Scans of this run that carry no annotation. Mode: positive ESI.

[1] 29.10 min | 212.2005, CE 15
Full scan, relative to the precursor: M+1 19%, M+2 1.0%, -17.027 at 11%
mass/charge & rel. int. \\
91.0573 & 1000 \\
109.0648 & 574 \\
109.1043 & 803 \\
115.0541 & 344 \\
128.0633 & 867 \\
137.0970 & 377 \\
155.1434 & 262 \\
167.0849 & 279 \\
172.1221 & 951 \\
173.1058 & 541 \\
176.1498 & 344 \\
187.1168 & 312 \\
195.0827 & 754 \\
212.2024 & 350 \\

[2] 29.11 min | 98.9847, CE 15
mass/charge & rel. int. \\
70.4433 & 1000 \\

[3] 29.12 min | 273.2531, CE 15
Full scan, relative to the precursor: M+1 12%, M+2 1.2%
mass/charge & rel. int. \\
85.1033 & 156 \\
91.0526 & 205 \\
96.9961 & 258 \\
132.0542 & 160 \\
135.1157 & 180 \\
142.0809 & 195 \\
161.0971 & 180 \\
181.1581 & 205 \\
208.9797 & 224 \\
212.1963 & 807 \\
212.2025 & 1000 \\
233.1922 & 200 \\
245.1312 & 200 \\
259.1467 & 210 \\

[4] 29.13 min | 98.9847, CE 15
mass/charge & rel. int. \\
91.4419 & 1000 \\

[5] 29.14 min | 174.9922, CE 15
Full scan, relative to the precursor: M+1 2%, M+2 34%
mass/charge & rel. int. \\
54.9278 & 428 \\
63.8855 & 1000 \\
66.0849 & 797 \\
72.9153 & 316 \\
76.9158 & 368 \\
91.0552 & 655 \\
97.0125 & 306 \\
110.8520 & 298 \\
115.0501 & 473 \\
115.0562 & 408 \\
123.0057 & 428 \\
129.0714 & 607 \\
157.1016 & 440 \\
158.1051 & 286 \\

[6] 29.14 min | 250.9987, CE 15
mass/charge & rel. int. \\
80.9736 & 539 \\
98.9836 & 1000 \\
129.0695 & 539 \\
147.1159 & 488 \\
150.0665 & 478 \\
152.0579 & 537 \\
168.0922 & 498 \\
178.1271 & 396 \\
191.0018 & 478 \\
194.9926 & 417 \\
206.1906 & 793 \\
207.1957 & 966 \\
225.9659 & 752 \\
235.1872 & 427 \\

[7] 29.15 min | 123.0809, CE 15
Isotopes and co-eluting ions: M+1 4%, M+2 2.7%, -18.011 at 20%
mass/charge & rel. int. \\
110.0554 & 1000 \\

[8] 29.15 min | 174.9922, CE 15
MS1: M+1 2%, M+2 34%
mass/charge & rel. int. \\
79.0563 & 309 \\
92.0576 & 294 \\
115.1268 & 1000 \\
116.0574 & 569 \\
117.0719 & 804 \\
120.0823 & 288 \\
145.0680 & 412 \\
162.1071 & 824 \\
173.1173 & 863 \\

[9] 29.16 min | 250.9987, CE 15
mass/charge & rel. int. \\
79.0562 & 623 \\
98.9884 & 418 \\
105.0698 & 1000 \\
128.0638 & 582 \\
136.0733 & 531 \\
140.0698 & 612 \\
147.1181 & 479 \\
149.0818 & 541 \\
155.0836 & 561 \\
179.0866 & 449 \\
202.0815 & 510 \\
211.1478 & 418 \\
234.1849 & 827 \\
236.1541 & 377 \\

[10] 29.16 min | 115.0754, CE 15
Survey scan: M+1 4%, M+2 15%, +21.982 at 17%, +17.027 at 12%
mass/charge & rel. int. \\
80.1882 & 483 \\
99.0247 & 1000 \\

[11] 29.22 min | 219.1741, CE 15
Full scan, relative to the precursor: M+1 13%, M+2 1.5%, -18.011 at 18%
mass/charge & rel. int. \\
108.0788 & 532 \\
121.1001 & 395 \\
123.0811 & 477 \\
124.0857 & 578 \\
146.0965 & 431 \\
159.1210 & 440 \\
160.0880 & 440 \\
164.0853 & 431 \\
175.1116 & 899 \\
185.0932 & 532 \\
191.0047 & 1000 \\
203.1443 & 927 \\
207.0344 & 771 \\
219.1703 & 804 \\

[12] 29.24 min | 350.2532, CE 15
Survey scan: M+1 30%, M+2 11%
mass/charge & rel. int. \\
59.0331 & 230 \\
61.0112 & 203 \\
87.0633 & 964 \\
87.9257 & 188 \\
88.0669 & 298 \\
89.0406 & 167 \\
100.1240 & 168 \\
115.0198 & 178 \\
115.0582 & 479 \\
115.0944 & 1000 \\
116.0974 & 203 \\
143.0892 & 274 \\
144.1228 & 199 \\
171.1204 & 506 \\

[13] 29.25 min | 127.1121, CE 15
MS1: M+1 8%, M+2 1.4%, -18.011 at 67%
mass/charge & rel. int. \\
109.4514 & 1000 \\

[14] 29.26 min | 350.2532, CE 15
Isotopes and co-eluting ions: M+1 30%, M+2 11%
mass/charge & rel. int. \\
59.0315 & 120 \\
87.0638 & 1000 \\
88.0621 & 128 \\
89.0414 & 206 \\
91.0209 & 101 \\
115.0573 & 323 \\
115.0948 & 771 \\
117.0529 & 77 \\
117.0731 & 133 \\
143.0897 & 452 \\
153.0728 & 76 \\
171.1201 & 412 \\
172.1253 & 92 \\
350.2540 & 92 \\

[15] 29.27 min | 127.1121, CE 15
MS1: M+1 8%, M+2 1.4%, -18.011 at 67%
mass/charge & rel. int. \\
79.1359 & 765 \\
102.0467 & 1000 \\

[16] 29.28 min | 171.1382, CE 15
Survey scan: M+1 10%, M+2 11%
mass/charge & rel. int. \\
115.0538 & 326 \\
119.0882 & 630 \\
129.0680 & 1000 \\
131.0854 & 304 \\
133.1030 & 348 \\
155.0856 & 804 \\
157.0652 & 846 \\
158.0965 & 500 \\
159.0749 & 630 \\

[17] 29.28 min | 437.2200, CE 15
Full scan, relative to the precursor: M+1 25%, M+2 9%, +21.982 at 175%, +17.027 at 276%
mass/charge & rel. int. \\
68.0573 & 336 \\
99.0077 & 354 \\
121.0654 & 292 \\
125.0620 & 283 \\
149.1369 & 292 \\
167.1098 & 1000 \\
185.0820 & 301 \\
191.1055 & 292 \\
243.1746 & 283 \\
303.1920 & 327 \\
338.3361 & 372 \\
373.1990 & 363 \\
407.0934 & 442 \\
422.3589 & 354 \\

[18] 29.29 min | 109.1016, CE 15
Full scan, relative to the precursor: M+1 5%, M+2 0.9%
mass/charge & rel. int. \\
50.2502 & 187 \\
55.9422 & 187 \\
92.8603 & 368 \\
107.0839 & 1000 \\

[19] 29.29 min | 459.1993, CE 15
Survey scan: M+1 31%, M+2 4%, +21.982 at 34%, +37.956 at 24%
mass/charge & rel. int. \\
109.1026 & 163 \\
127.1134 & 62 \\
167.1039 & 146 \\
192.9867 & 44 \\
197.1112 & 50 \\
198.1176 & 47 \\
220.9686 & 38 \\
244.1913 & 37 \\
249.1098 & 1000 \\
250.1151 & 119 \\
251.1284 & 46 \\
347.0817 & 64 \\
381.2158 & 45 \\
459.2021 & 81 \\

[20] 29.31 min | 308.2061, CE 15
mass/charge & rel. int. \\
87.0636 & 598 \\
91.0224 & 577 \\
121.1001 & 608 \\
130.0701 & 474 \\
138.0537 & 536 \\
143.0870 & 505 \\
144.0923 & 691 \\
149.0963 & 1000 \\
150.0972 & 495 \\
165.0667 & 516 \\
196.1215 & 505 \\
254.0949 & 546 \\
265.1752 & 526 \\
278.1844 & 505 \\

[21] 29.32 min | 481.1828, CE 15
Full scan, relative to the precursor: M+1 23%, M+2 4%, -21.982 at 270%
mass/charge & rel. int. \\
157.0362 & 44 \\
169.0991 & 40 \\
198.9652 & 310 \\
205.0878 & 50 \\
224.9412 & 76 \\
242.9517 & 77 \\
325.0682 & 471 \\
327.1331 & 39 \\
355.0744 & 62 \\
355.0855 & 65 \\
369.0518 & 63 \\
375.7402 & 51 \\
384.3153 & 56 \\
481.1814 & 1000 \\

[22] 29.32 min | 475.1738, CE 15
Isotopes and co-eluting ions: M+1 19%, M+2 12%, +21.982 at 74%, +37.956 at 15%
mass/charge & rel. int. \\
83.0489 & 1000 \\
109.1017 & 861 \\
125.0963 & 778 \\
162.0928 & 708 \\
187.0964 & 569 \\
223.1351 & 847 \\
265.1058 & 833 \\
266.1117 & 968 \\
281.1076 & 806 \\
357.2179 & 708 \\
358.2380 & 583 \\
362.1862 & 583 \\
405.3272 & 681 \\
459.3369 & 597 \\

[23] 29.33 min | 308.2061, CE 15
mass/charge & rel. int. \\
73.0481 & 1000 \\
87.0636 & 503 \\
109.0648 & 157 \\
115.0905 & 157 \\
116.0974 & 220 \\
129.0229 & 207 \\
129.0738 & 177 \\
147.1167 & 180 \\
174.0849 & 197 \\
202.8265 & 197 \\
225.1116 & 153 \\
233.0942 & 183 \\
262.2184 & 210 \\
264.2309 & 177 \\

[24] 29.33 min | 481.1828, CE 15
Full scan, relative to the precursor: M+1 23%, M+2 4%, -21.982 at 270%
mass/charge & rel. int. \\
74.9749 & 158 \\
119.0867 & 126 \\
198.9672 & 228 \\
277.7502 & 147 \\
312.0524 & 126 \\
325.0680 & 362 \\
346.8713 & 120 \\
355.0791 & 136 \\
369.0505 & 227 \\
369.2427 & 133 \\
423.2780 & 173 \\
430.2660 & 158 \\
451.2874 & 128 \\
481.1818 & 1000 \\

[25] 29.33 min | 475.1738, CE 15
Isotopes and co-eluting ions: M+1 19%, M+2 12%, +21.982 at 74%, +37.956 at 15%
mass/charge & rel. int. \\
122.1558 & 599 \\
193.0777 & 779 \\
231.0797 & 724 \\
231.0966 & 640 \\
248.0275 & 599 \\
249.1074 & 626 \\
265.1002 & 1000 \\
277.1787 & 682 \\
281.1003 & 682 \\
316.9362 & 710 \\
404.1944 & 612 \\
442.2765 & 668 \\
459.3179 & 724 \\
464.0184 & 626 \\

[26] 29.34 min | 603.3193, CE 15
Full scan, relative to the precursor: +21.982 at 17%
mass/charge & rel. int. \\
164.0476 & 210 \\
165.1003 & 243 \\
192.0420 & 805 \\
213.1169 & 321 \\
222.0505 & 257 \\
264.0627 & 818 \\
265.0655 & 407 \\
323.0773 & 218 \\
332.0309 & 223 \\
341.0905 & 1000 \\
395.8090 & 194 \\
435.9362 & 241 \\
445.2626 & 265 \\
455.9610 & 274 \\

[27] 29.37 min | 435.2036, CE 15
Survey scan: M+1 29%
mass/charge & rel. int. \\
57.9659 & 645 \\
62.0018 & 721 \\
73.9669 & 710 \\
137.9051 & 764 \\
149.1369 & 817 \\
223.0578 & 656 \\
231.9313 & 721 \\
276.1043 & 1000 \\
284.2599 & 742 \\
287.8813 & 721 \\
326.8265 & 968 \\
394.0462 & 634 \\
416.8665 & 936 \\
419.2027 & 774 \\

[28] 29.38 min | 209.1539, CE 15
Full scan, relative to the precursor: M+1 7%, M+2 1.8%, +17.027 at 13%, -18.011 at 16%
mass/charge & rel. int. \\
81.0684 & 176 \\
105.0710 & 189 \\
107.0486 & 336 \\
109.8790 & 212 \\
126.0929 & 177 \\
139.0744 & 271 \\
149.1343 & 200 \\
150.0284 & 177 \\
152.0660 & 1000 \\
165.0712 & 183 \\
179.0772 & 201 \\
179.1063 & 235 \\
194.1260 & 207 \\
209.1532 & 344 \\

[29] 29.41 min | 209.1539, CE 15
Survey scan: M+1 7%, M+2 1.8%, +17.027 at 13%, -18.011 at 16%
mass/charge & rel. int. \\
73.0461 & 253 \\
82.0667 & 247 \\
109.1059 & 333 \\
118.0438 & 333 \\
123.1142 & 667 \\
128.0631 & 259 \\
143.0867 & 519 \\
147.0456 & 667 \\
149.0429 & 271 \\
165.1355 & 383 \\
169.0982 & 284 \\
178.1250 & 420 \\
194.1421 & 494 \\
209.1543 & 1000 \\

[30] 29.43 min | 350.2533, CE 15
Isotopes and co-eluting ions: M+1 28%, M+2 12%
mass/charge & rel. int. \\
59.0315 & 235 \\
75.0281 & 66 \\
87.0628 & 722 \\
89.0434 & 124 \\
89.0595 & 71 \\
91.0225 & 59 \\
105.0715 & 62 \\
115.0585 & 267 \\
115.0942 & 1000 \\
117.0710 & 87 \\
133.1066 & 122 \\
143.0852 & 73 \\
143.0905 & 195 \\
171.1203 & 401 \\

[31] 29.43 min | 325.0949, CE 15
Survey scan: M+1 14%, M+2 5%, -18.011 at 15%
mass/charge & rel. int. \\
68.0590 & 617 \\
119.0842 & 1000 \\
121.1016 & 654 \\
137.0965 & 729 \\
137.1327 & 519 \\
151.0756 & 481 \\
171.1113 & 556 \\
179.0859 & 753 \\
183.1182 & 704 \\
187.1147 & 704 \\
195.0751 & 556 \\
207.1148 & 667 \\
223.1159 & 519 \\
268.2606 & 519 \\

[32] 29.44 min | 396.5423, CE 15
mass/charge & rel. int. \\
125.0823 & 398 \\
125.0970 & 1000 \\
136.0625 & 441 \\
137.0983 & 500 \\
153.0705 & 339 \\
175.0726 & 347 \\
195.0614 & 365 \\
195.1214 & 365 \\
236.9744 & 339 \\
239.1067 & 356 \\
297.2984 & 822 \\
317.2492 & 763 \\
337.7316 & 508 \\
381.2877 & 568 \\

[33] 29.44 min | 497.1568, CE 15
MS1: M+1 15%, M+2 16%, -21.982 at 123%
mass/charge & rel. int. \\
81.0724 & 115 \\
89.0627 & 81 \\
154.0839 & 87 \\
171.1490 & 102 \\
189.8918 & 113 \\
204.0880 & 96 \\
214.0025 & 138 \\
329.1751 & 87 \\
385.0531 & 119 \\
388.8830 & 94 \\
438.7869 & 92 \\
445.9017 & 102 \\
463.2805 & 96 \\
497.1550 & 1000 \\

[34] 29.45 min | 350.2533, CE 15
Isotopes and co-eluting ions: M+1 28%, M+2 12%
mass/charge & rel. int. \\
59.0316 & 154 \\
87.0631 & 1000 \\
89.0416 & 141 \\
91.0212 & 124 \\
115.0574 & 286 \\
115.0948 & 482 \\
116.0632 & 71 \\
116.0909 & 61 \\
116.0975 & 65 \\
143.0562 & 57 \\
143.0887 & 322 \\
171.1200 & 364 \\
282.8882 & 57 \\
350.2508 & 80 \\

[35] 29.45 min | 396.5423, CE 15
mass/charge & rel. int. \\
131.0515 & 301 \\
134.0863 & 508 \\
136.0605 & 1000 \\
147.0817 & 471 \\
153.0429 & 367 \\
176.1482 & 367 \\
182.9940 & 320 \\
202.9077 & 367 \\
208.1286 & 414 \\
211.1466 & 367 \\
213.0526 & 499 \\
247.1748 & 311 \\
381.2701 & 348 \\
381.2900 & 386 \\

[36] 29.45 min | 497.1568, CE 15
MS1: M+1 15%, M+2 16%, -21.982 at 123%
mass/charge & rel. int. \\
114.0413 & 102 \\
115.0980 & 98 \\
136.0622 & 133 \\
184.9594 & 85 \\
197.1350 & 74 \\
242.9047 & 65 \\
243.1413 & 85 \\
255.9459 & 105 \\
303.9282 & 104 \\
311.1633 & 110 \\
355.0717 & 153 \\
427.1003 & 82 \\
435.3389 & 72 \\
497.1555 & 1000 \\

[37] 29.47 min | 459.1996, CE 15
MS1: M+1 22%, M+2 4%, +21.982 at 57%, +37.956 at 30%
mass/charge & rel. int. \\
127.1109 & 129 \\
137.0248 & 81 \\
167.1015 & 108 \\
192.1376 & 77 \\
220.9724 & 95 \\
221.1127 & 93 \\
249.1096 & 1000 \\
250.1141 & 111 \\
329.0739 & 88 \\
366.4066 & 101 \\
398.8624 & 79 \\
404.2484 & 79 \\
409.1707 & 79 \\
428.7880 & 75 \\

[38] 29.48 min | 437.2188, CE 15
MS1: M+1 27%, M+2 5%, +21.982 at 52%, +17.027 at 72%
mass/charge & rel. int. \\
69.0724 & 561 \\
81.0701 & 725 \\
99.0099 & 861 \\
109.1020 & 670 \\
121.1024 & 561 \\
169.1053 & 561 \\
180.9801 & 1000 \\
207.0767 & 549 \\
255.1004 & 600 \\
271.1254 & 813 \\
291.1974 & 593 \\
299.1043 & 561 \\
343.2534 & 604 \\
372.2094 & 725 \\

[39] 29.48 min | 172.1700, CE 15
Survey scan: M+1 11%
mass/charge & rel. int. \\
117.0701 & 365 \\
128.0611 & 524 \\
135.1183 & 603 \\
141.0531 & 489 \\
157.0926 & 857 \\
172.1707 & 1000 \\

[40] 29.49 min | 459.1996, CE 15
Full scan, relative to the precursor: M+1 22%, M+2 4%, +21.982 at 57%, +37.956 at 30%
mass/charge & rel. int. \\
127.1118 & 506 \\
131.0815 & 72 \\
147.0615 & 65 \\
168.1103 & 66 \\
188.1475 & 94 \\
220.9712 & 115 \\
249.1091 & 1000 \\
250.1146 & 123 \\
273.0877 & 69 \\
319.0129 & 73 \\
329.0627 & 91 \\
330.0651 & 86 \\
383.3163 & 117 \\
429.2635 & 70 \\

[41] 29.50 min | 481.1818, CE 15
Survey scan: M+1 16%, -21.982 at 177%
mass/charge & rel. int. \\
136.0596 & 430 \\
189.0714 & 222 \\
198.9645 & 954 \\
266.1423 & 208 \\
282.8805 & 226 \\
311.0885 & 267 \\
325.0680 & 483 \\
353.2629 & 337 \\
355.0822 & 569 \\
369.0567 & 312 \\
441.3005 & 207 \\
451.1814 & 208 \\
481.1756 & 1000 \\
481.1837 & 373 \\

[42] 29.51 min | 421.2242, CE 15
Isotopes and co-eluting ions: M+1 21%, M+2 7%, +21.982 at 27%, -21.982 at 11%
mass/charge & rel. int. \\
110.1053 & 411 \\
116.0315 & 393 \\
123.0803 & 339 \\
149.0244 & 1000 \\
150.0224 & 339 \\
171.0637 & 366 \\
209.1071 & 384 \\
222.8259 & 455 \\
241.1929 & 348 \\
273.7436 & 581 \\
285.0076 & 339 \\
311.2130 & 375 \\
324.3627 & 428 \\
378.1636 & 375 \\

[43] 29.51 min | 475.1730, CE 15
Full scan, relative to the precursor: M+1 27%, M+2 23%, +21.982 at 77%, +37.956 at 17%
mass/charge & rel. int. \\
81.0699 & 1000 \\
93.0711 & 474 \\
109.1027 & 816 \\
123.9767 & 474 \\
126.1651 & 474 \\
198.8459 & 487 \\
249.1099 & 500 \\
265.0985 & 790 \\
266.1255 & 790 \\
325.0628 & 908 \\
382.2952 & 474 \\
434.8857 & 540 \\
442.2749 & 540 \\
445.3365 & 592 \\

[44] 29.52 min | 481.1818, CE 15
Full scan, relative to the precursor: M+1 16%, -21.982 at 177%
mass/charge & rel. int. \\
127.1135 & 133 \\
198.9628 & 327 \\
198.9704 & 133 \\
242.9579 & 167 \\
325.0659 & 439 \\
326.0706 & 196 \\
355.0781 & 789 \\
355.0843 & 283 \\
356.0800 & 144 \\
356.3757 & 149 \\
369.0578 & 241 \\
370.0580 & 143 \\
442.3001 & 180 \\
481.1829 & 1000 \\

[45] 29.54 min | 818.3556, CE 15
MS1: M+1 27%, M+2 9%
mass/charge & rel. int. \\
113.0602 & 1000 \\
135.0819 & 378 \\
173.0960 & 725 \\
174.0988 & 355 \\
191.1054 & 532 \\
305.1524 & 481 \\
322.2351 & 601 \\
354.1472 & 441 \\
393.1568 & 572 \\
653.2267 & 452 \\
729.3091 & 572 \\
730.3088 & 361 \\
783.3245 & 404 \\
818.3567 & 732 \\

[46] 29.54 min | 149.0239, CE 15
mass/charge & rel. int. \\
57.9151 & 522 \\
90.1163 & 254 \\
95.0507 & 491 \\
105.0338 & 1000 \\
105.0699 & 949 \\
130.0651 & 423 \\
136.9050 & 508 \\

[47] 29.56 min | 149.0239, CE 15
mass/charge & rel. int. \\
77.0381 & 892 \\
86.5438 & 780 \\
110.0087 & 947 \\
123.0827 & 1000 \\

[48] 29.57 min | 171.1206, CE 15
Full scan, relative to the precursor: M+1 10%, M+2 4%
mass/charge & rel. int. \\
104.0478 & 554 \\
128.0639 & 1000 \\
141.0531 & 420 \\
144.0950 & 600 \\
158.0725 & 380 \\

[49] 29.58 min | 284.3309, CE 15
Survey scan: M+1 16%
mass/charge & rel. int. \\
143.0856 & 98 \\
153.0728 & 72 \\
184.0346 & 83 \\
185.0412 & 72 \\
208.0292 & 69 \\
211.2370 & 136 \\
213.0314 & 75 \\
213.0374 & 235 \\
226.2185 & 547 \\
240.2331 & 1000 \\
241.0678 & 69 \\
241.2371 & 75 \\
267.0853 & 177 \\
284.3317 & 588 \\

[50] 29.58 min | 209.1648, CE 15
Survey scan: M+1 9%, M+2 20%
mass/charge & rel. int. \\
95.0848 & 484 \\
121.0127 & 329 \\
123.0803 & 402 \\
135.0335 & 338 \\
148.0940 & 795 \\
165.0675 & 484 \\
165.1397 & 893 \\
166.1474 & 524 \\
167.1498 & 375 \\
171.0817 & 337 \\
179.1050 & 521 \\
195.1087 & 393 \\
197.0950 & 356 \\
209.1637 & 1000 \\

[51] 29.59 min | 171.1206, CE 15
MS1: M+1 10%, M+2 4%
mass/charge & rel. int. \\
109.0611 & 1000 \\
115.0583 & 426 \\
116.0639 & 447 \\
146.1041 & 319 \\
156.0943 & 511 \\
157.0611 & 298 \\

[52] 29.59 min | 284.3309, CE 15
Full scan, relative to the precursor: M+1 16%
mass/charge & rel. int. \\
97.0667 & 45 \\
133.1011 & 54 \\
149.1433 & 32 \\
168.0792 & 31 \\
173.1347 & 33 \\
213.0389 & 32 \\
213.1279 & 42 \\
226.2172 & 226 \\
239.0526 & 69 \\
240.2319 & 1000 \\
241.0660 & 124 \\
241.2321 & 145 \\
251.0553 & 85 \\
284.3314 & 422 \\

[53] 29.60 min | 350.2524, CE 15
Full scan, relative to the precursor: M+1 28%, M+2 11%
mass/charge & rel. int. \\
59.0322 & 115 \\
87.0627 & 692 \\
89.0404 & 77 \\
90.9015 & 82 \\
115.0569 & 186 \\
115.0948 & 1000 \\
116.0999 & 56 \\
143.0889 & 338 \\
156.8158 & 59 \\
171.1193 & 165 \\
171.1242 & 74 \\
267.1464 & 53 \\
339.0045 & 54 \\
343.9478 & 49 \\

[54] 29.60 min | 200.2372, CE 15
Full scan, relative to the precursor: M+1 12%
mass/charge & rel. int. \\
117.1028 & 448 \\
121.0616 & 385 \\
129.0675 & 781 \\
138.0607 & 302 \\
141.1352 & 448 \\
145.1030 & 615 \\
153.0708 & 344 \\
161.0979 & 188 \\
162.0995 & 448 \\
170.1058 & 385 \\
171.0618 & 302 \\
187.0753 & 448 \\
193.0050 & 1000 \\
200.2401 & 792 \\

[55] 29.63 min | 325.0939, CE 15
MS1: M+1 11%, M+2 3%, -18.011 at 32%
mass/charge & rel. int. \\
99.0077 & 294 \\
152.0623 & 960 \\
153.0676 & 523 \\
168.0585 & 733 \\
171.0794 & 312 \\
172.1197 & 206 \\
175.0162 & 377 \\
187.0345 & 263 \\
197.0919 & 171 \\
215.0297 & 1000 \\
226.0775 & 193 \\
227.0835 & 171 \\
293.1792 & 206 \\
310.3093 & 263 \\

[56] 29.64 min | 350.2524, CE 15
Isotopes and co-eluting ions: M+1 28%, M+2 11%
mass/charge & rel. int. \\
59.0317 & 180 \\
87.0263 & 79 \\
87.0630 & 918 \\
89.0426 & 92 \\
105.0727 & 81 \\
115.0580 & 335 \\
115.0945 & 1000 \\
117.0548 & 81 \\
133.1041 & 78 \\
143.0852 & 87 \\
143.0896 & 222 \\
171.1194 & 424 \\
230.2502 & 71 \\
350.2493 & 71 \\

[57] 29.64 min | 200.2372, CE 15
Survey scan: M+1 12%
mass/charge & rel. int. \\
99.0063 & 245 \\
109.1021 & 949 \\
114.9997 & 291 \\
117.0714 & 734 \\
128.0614 & 274 \\
141.0693 & 1000 \\
141.0736 & 219 \\
143.0874 & 321 \\
144.0555 & 230 \\
146.0681 & 306 \\
186.0973 & 505 \\
200.2382 & 275 \\

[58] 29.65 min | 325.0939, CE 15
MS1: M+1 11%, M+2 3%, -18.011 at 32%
mass/charge & rel. int. \\
72.0111 & 226 \\
77.0387 & 186 \\
151.0540 & 253 \\
152.0637 & 1000 \\
153.0702 & 215 \\
168.0558 & 356 \\
175.0161 & 183 \\
215.0212 & 396 \\
215.0256 & 520 \\
216.0276 & 264 \\
228.0937 & 266 \\
229.0978 & 314 \\
233.0391 & 463 \\
251.0459 & 445 \\

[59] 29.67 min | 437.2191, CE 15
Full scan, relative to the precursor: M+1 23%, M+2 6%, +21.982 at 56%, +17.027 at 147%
mass/charge & rel. int. \\
85.0653 & 531 \\
99.0064 & 688 \\
109.1014 & 885 \\
127.0440 & 479 \\
127.1099 & 1000 \\
131.0202 & 344 \\
133.1035 & 384 \\
134.9760 & 438 \\
209.0853 & 427 \\
342.0212 & 323 \\
377.2650 & 323 \\
385.2359 & 406 \\
421.2809 & 719 \\
421.3443 & 354 \\

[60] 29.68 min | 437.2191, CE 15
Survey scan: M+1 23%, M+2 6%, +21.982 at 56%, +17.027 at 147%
mass/charge & rel. int. \\
95.0886 & 500 \\
99.0076 & 1000 \\
105.0735 & 456 \\
141.1309 & 515 \\
149.0240 & 603 \\
156.0998 & 456 \\
180.9777 & 603 \\
211.1346 & 574 \\
253.1395 & 529 \\
254.1019 & 618 \\
366.2421 & 515 \\
385.6798 & 897 \\
392.2315 & 603 \\
420.3207 & 471 \\

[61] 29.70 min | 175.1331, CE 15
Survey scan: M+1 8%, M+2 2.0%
mass/charge & rel. int. \\
65.9691 & 385 \\
91.0538 & 423 \\
91.0997 & 1000 \\
94.9221 & 289 \\
121.0280 & 635 \\
130.0628 & 223 \\
130.0694 & 787 \\
145.0643 & 500 \\
149.0302 & 365 \\

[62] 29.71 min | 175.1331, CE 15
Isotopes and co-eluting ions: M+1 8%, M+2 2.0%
mass/charge & rel. int. \\
55.0168 & 595 \\
96.0442 & 975 \\
107.0485 & 600 \\
121.1001 & 625 \\
127.0568 & 570 \\
144.0782 & 600 \\
147.0778 & 1000 \\
150.0510 & 775 \\
157.0405 & 625 \\
163.0427 & 875 \\
175.1293 & 950 \\

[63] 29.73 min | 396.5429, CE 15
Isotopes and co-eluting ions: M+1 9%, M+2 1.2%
mass/charge & rel. int. \\
100.0761 & 250 \\
105.0713 & 454 \\
119.0864 & 255 \\
211.1537 & 295 \\
217.1040 & 278 \\
218.1123 & 261 \\
258.1638 & 488 \\
296.2959 & 1000 \\
334.1888 & 238 \\
335.2168 & 425 \\
336.1798 & 289 \\
341.8227 & 386 \\
380.2768 & 363 \\
381.2886 & 320 \\

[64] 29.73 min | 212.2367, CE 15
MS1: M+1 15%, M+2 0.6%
mass/charge & rel. int. \\
73.0859 & 183 \\
79.0543 & 147 \\
106.0188 & 102 \\
107.0835 & 183 \\
145.1005 & 155 \\
152.0652 & 538 \\
154.0786 & 77 \\
155.0802 & 94 \\
165.0688 & 147 \\
166.0734 & 90 \\
181.1252 & 228 \\
189.1148 & 98 \\
194.1532 & 126 \\
212.2373 & 1000 \\

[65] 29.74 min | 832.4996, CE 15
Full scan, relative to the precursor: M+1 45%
mass/charge & rel. int. \\
89.0627 & 67 \\
105.0695 & 157 \\
121.0652 & 187 \\
131.0854 & 153 \\
133.0850 & 104 \\
147.0780 & 70 \\
177.1137 & 58 \\
369.0332 & 78 \\
441.3053 & 69 \\
782.8563 & 59 \\
815.4734 & 178 \\
815.6625 & 58 \\
816.4854 & 72 \\
832.5021 & 1000 \\

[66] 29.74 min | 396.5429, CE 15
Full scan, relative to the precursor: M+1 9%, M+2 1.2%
mass/charge & rel. int. \\
60.0297 & 379 \\
106.0649 & 609 \\
107.0845 & 759 \\
121.1553 & 437 \\
133.0658 & 483 \\
167.0889 & 402 \\
186.9134 & 379 \\
240.1610 & 448 \\
296.2906 & 356 \\
300.8901 & 810 \\
319.9565 & 379 \\
335.2180 & 356 \\
381.0977 & 1000 \\
381.2872 & 414 \\

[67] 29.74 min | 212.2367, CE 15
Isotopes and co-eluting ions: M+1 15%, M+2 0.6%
mass/charge & rel. int. \\
91.0566 & 205 \\
102.9436 & 260 \\
109.0649 & 157 \\
143.0741 & 219 \\
145.0997 & 135 \\
151.0595 & 301 \\
153.9798 & 226 \\
165.0708 & 294 \\
182.0903 & 205 \\
184.0806 & 199 \\
199.1253 & 199 \\
209.0691 & 137 \\
212.2352 & 1000 \\
212.2406 & 778 \\

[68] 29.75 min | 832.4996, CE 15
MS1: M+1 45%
mass/charge & rel. int. \\
90.0651 & 146 \\
91.0544 & 250 \\
105.0708 & 176 \\
121.0640 & 195 \\
133.0892 & 109 \\
147.0833 & 162 \\
149.0974 & 152 \\
184.0712 & 143 \\
340.2047 & 121 \\
497.0046 & 107 \\
687.8479 & 106 \\
747.5649 & 190 \\
802.9293 & 100 \\
832.5007 & 1000 \\

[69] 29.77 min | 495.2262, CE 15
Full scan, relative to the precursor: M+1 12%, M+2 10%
mass/charge & rel. int. \\
114.0390 & 94 \\
120.0807 & 194 \\
121.0813 & 79 \\
166.0867 & 195 \\
192.0411 & 498 \\
222.0506 & 107 \\
243.1180 & 146 \\
264.0573 & 251 \\
264.0633 & 1000 \\
341.0887 & 336 \\
341.0957 & 488 \\
342.0907 & 121 \\
342.1022 & 113 \\
372.7944 & 91 \\

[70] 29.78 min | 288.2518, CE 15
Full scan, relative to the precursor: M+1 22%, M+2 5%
mass/charge & rel. int. \\
125.0845 & 195 \\
153.0673 & 235 \\
160.0760 & 212 \\
177.0754 & 235 \\
188.1030 & 242 \\
188.1081 & 198 \\
194.0842 & 241 \\
203.0830 & 201 \\
227.2036 & 1000 \\
229.0936 & 315 \\
233.8975 & 292 \\
271.1678 & 287 \\
272.1512 & 207 \\
280.7376 & 212 \\

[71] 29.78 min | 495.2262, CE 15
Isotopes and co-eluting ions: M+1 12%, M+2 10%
mass/charge & rel. int. \\
114.0352 & 199 \\
120.0777 & 182 \\
120.0822 & 225 \\
161.0952 & 190 \\
165.0343 & 156 \\
166.0857 & 127 \\
192.0413 & 656 \\
219.1459 & 132 \\
222.0519 & 212 \\
264.0627 & 1000 \\
265.0659 & 127 \\
268.1469 & 140 \\
341.0872 & 718 \\
341.0965 & 430 \\

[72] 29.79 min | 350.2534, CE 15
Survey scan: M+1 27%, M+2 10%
mass/charge & rel. int. \\
59.0315 & 176 \\
87.0268 & 163 \\
87.0628 & 850 \\
89.0429 & 314 \\
105.0748 & 111 \\
115.0579 & 438 \\
115.0943 & 1000 \\
116.0962 & 227 \\
117.0727 & 79 \\
143.0902 & 514 \\
171.1194 & 262 \\
171.1242 & 137 \\
218.1587 & 89 \\
313.8057 & 67 \\

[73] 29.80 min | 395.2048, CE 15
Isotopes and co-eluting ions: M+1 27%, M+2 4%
mass/charge & rel. int. \\
69.0707 & 531 \\
75.0262 & 531 \\
111.1173 & 518 \\
117.0696 & 505 \\
136.0620 & 906 \\
196.0752 & 647 \\
215.0528 & 557 \\
218.0286 & 531 \\
225.1096 & 1000 \\
296.2915 & 829 \\
300.8807 & 893 \\
323.2311 & 583 \\
377.2708 & 945 \\
380.3320 & 518 \\

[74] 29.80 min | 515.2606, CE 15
mass/charge & rel. int. \\
115.0847 & 86 \\
136.0605 & 153 \\
159.0587 & 76 \\
215.0458 & 89 \\
262.9251 & 70 \\
283.0861 & 78 \\
364.0577 & 84 \\
365.0576 & 71 \\
376.9470 & 74 \\
429.0124 & 84 \\
440.9888 & 81 \\
451.9907 & 91 \\
487.2731 & 131 \\
515.2594 & 1000 \\

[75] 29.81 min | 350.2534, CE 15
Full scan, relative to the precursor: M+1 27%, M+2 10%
mass/charge & rel. int. \\
59.0318 & 122 \\
87.0264 & 81 \\
87.0630 & 1000 \\
88.0638 & 101 \\
89.0426 & 120 \\
91.0225 & 99 \\
105.0730 & 82 \\
115.0577 & 319 \\
115.0944 & 827 \\
116.0973 & 70 \\
117.0928 & 68 \\
143.0510 & 47 \\
143.0895 & 243 \\
171.1198 & 401 \\

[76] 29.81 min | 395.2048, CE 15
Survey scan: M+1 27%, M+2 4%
mass/charge & rel. int. \\
81.0684 & 353 \\
123.0805 & 602 \\
135.0802 & 363 \\
136.0611 & 1000 \\
143.1085 & 416 \\
165.0751 & 327 \\
225.1181 & 389 \\
282.8734 & 345 \\
296.2983 & 345 \\
322.8963 & 363 \\
337.1596 & 327 \\
350.0028 & 345 \\
379.2673 & 327 \\
387.9920 & 389 \\

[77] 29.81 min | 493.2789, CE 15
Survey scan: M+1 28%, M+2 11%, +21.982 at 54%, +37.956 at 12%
mass/charge & rel. int. \\
72.0820 & 214 \\
103.0554 & 162 \\
120.0811 & 1000 \\
121.0833 & 151 \\
172.1573 & 105 \\
192.0429 & 303 \\
193.0414 & 127 \\
219.1466 & 184 \\
252.3095 & 146 \\
264.0589 & 294 \\
267.1479 & 204 \\
268.1497 & 215 \\
323.0844 & 111 \\
341.0937 & 449 \\

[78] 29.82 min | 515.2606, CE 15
mass/charge & rel. int. \\
81.0728 & 236 \\
119.0334 & 236 \\
136.0618 & 777 \\
169.0780 & 227 \\
232.0887 & 246 \\
282.8729 & 294 \\
298.9321 & 675 \\
300.8842 & 313 \\
303.9290 & 241 \\
369.0175 & 236 \\
422.4704 & 362 \\
423.4737 & 284 \\
445.0177 & 251 \\
515.2548 & 1000 \\

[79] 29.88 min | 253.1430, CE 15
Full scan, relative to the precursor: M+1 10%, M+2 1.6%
mass/charge & rel. int. \\
50.8991 & 792 \\
72.0816 & 708 \\
99.8509 & 659 \\
109.1027 & 854 \\
124.1567 & 659 \\
158.9426 & 951 \\
163.0589 & 829 \\
166.1551 & 792 \\
171.1138 & 708 \\
183.9384 & 695 \\
190.9903 & 1000 \\
193.0171 & 768 \\
223.8348 & 866 \\
236.8667 & 671 \\

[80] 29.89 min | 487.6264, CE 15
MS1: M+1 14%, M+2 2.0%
mass/charge & rel. int. \\
80.0597 & 304 \\
109.1032 & 304 \\
116.1374 & 225 \\
119.0358 & 477 \\
136.0622 & 1000 \\
238.9279 & 268 \\
243.1155 & 177 \\
300.8840 & 201 \\
316.9389 & 225 \\
378.8968 & 229 \\
394.4426 & 272 \\
394.9704 & 213 \\
461.0732 & 181 \\
470.1918 & 189 \\

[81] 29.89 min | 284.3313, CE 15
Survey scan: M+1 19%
mass/charge & rel. int. \\
142.0801 & 68 \\
148.1138 & 68 \\
150.1035 & 116 \\
151.1006 & 64 \\
154.0808 & 78 \\
154.9822 & 82 \\
167.0861 & 68 \\
215.0863 & 62 \\
216.1430 & 105 \\
221.0910 & 176 \\
268.1260 & 89 \\
269.1297 & 71 \\
269.2641 & 73 \\
284.3302 & 1000 \\

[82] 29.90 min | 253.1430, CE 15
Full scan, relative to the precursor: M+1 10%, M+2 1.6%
mass/charge & rel. int. \\
83.9865 & 742 \\
91.1205 & 485 \\
135.0441 & 379 \\
155.0877 & 530 \\
163.0691 & 621 \\
164.1376 & 485 \\
183.0990 & 364 \\
190.0785 & 500 \\
193.1184 & 682 \\
199.0789 & 394 \\
215.1333 & 1000 \\
216.1022 & 470 \\
224.1461 & 530 \\
229.0314 & 364 \\

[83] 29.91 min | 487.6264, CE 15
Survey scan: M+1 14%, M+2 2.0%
mass/charge & rel. int. \\
68.0598 & 371 \\
83.0486 & 358 \\
136.0598 & 677 \\
136.0642 & 1000 \\
166.0867 & 398 \\
168.0923 & 345 \\
210.0507 & 438 \\
278.9681 & 351 \\
298.9337 & 477 \\
376.9506 & 445 \\
451.9924 & 716 \\
452.9980 & 424 \\
461.0619 & 365 \\
463.0367 & 338 \\

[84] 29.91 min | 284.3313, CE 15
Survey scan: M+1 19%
mass/charge & rel. int. \\
79.0562 & 88 \\
119.0489 & 54 \\
142.1637 & 55 \\
144.9217 & 58 \\
165.0695 & 76 \\
189.1290 & 82 \\
212.0800 & 54 \\
240.2304 & 140 \\
253.0351 & 52 \\
266.2532 & 87 \\
268.2626 & 55 \\
268.3031 & 88 \\
269.1233 & 66 \\
284.3295 & 1000 \\

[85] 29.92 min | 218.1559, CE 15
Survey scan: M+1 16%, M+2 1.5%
mass/charge & rel. int. \\
62.0927 & 649 \\
92.9826 & 349 \\
105.0715 & 508 \\
120.0561 & 524 \\
120.0787 & 556 \\
129.0702 & 476 \\
139.0425 & 1000 \\
143.0823 & 349 \\
151.0541 & 460 \\
165.0725 & 540 \\
178.0777 & 381 \\
185.1289 & 413 \\
191.0837 & 587 \\
203.1441 & 667 \\

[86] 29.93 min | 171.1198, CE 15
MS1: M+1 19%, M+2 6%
mass/charge & rel. int. \\
90.9036 & 479 \\
107.0835 & 628 \\
127.0519 & 1000 \\
143.0866 & 428 \\
145.0629 & 740 \\
154.0770 & 571 \\

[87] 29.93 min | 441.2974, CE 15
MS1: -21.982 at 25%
mass/charge & rel. int. \\
111.8453 & 424 \\
117.0696 & 448 \\
132.1020 & 333 \\
161.0178 & 358 \\
163.0738 & 521 \\
171.0096 & 375 \\
178.0929 & 358 \\
212.2352 & 399 \\
264.2310 & 342 \\
297.2646 & 391 \\
324.3224 & 448 \\
338.3067 & 499 \\
425.3086 & 432 \\
441.2980 & 1000 \\

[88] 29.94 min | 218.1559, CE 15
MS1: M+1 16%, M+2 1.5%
mass/charge & rel. int. \\
91.0558 & 521 \\
104.0501 & 704 \\
107.0628 & 591 \\
111.0803 & 591 \\
115.0566 & 886 \\
123.1167 & 655 \\
156.0887 & 591 \\
163.0798 & 1000 \\
166.1289 & 477 \\
175.1102 & 477 \\
187.0478 & 977 \\
190.1263 & 614 \\
203.1360 & 520 \\
206.0715 & 500 \\

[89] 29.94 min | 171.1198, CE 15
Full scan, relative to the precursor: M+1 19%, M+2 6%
mass/charge & rel. int. \\
115.0764 & 653 \\
117.0696 & 673 \\
144.0892 & 592 \\
151.0307 & 673 \\
153.0728 & 735 \\
157.0640 & 1000 \\
158.0990 & 388 \\

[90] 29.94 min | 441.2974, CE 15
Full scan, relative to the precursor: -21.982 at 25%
mass/charge & rel. int. \\
91.0517 & 183 \\
109.0995 & 308 \\
119.0787 & 216 \\
123.0823 & 418 \\
145.0989 & 329 \\
184.0746 & 197 \\
207.0954 & 211 \\
233.1542 & 314 \\
254.2417 & 221 \\
325.2445 & 272 \\
368.1936 & 207 \\
375.2473 & 230 \\
410.3100 & 188 \\
441.2972 & 1000 \\

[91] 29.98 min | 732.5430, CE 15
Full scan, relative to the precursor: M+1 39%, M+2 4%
mass/charge & rel. int. \\
59.0493 & 361 \\
93.0699 & 188 \\
115.0758 & 259 \\
374.2094 & 262 \\
420.9985 & 196 \\
552.9114 & 212 \\
594.0680 & 179 \\
600.3268 & 201 \\
647.7453 & 198 \\
659.3259 & 207 \\
703.3507 & 193 \\
715.5234 & 200 \\
716.5162 & 253 \\
732.5434 & 1000 \\

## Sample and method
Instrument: Waters SYNAPT G2-S
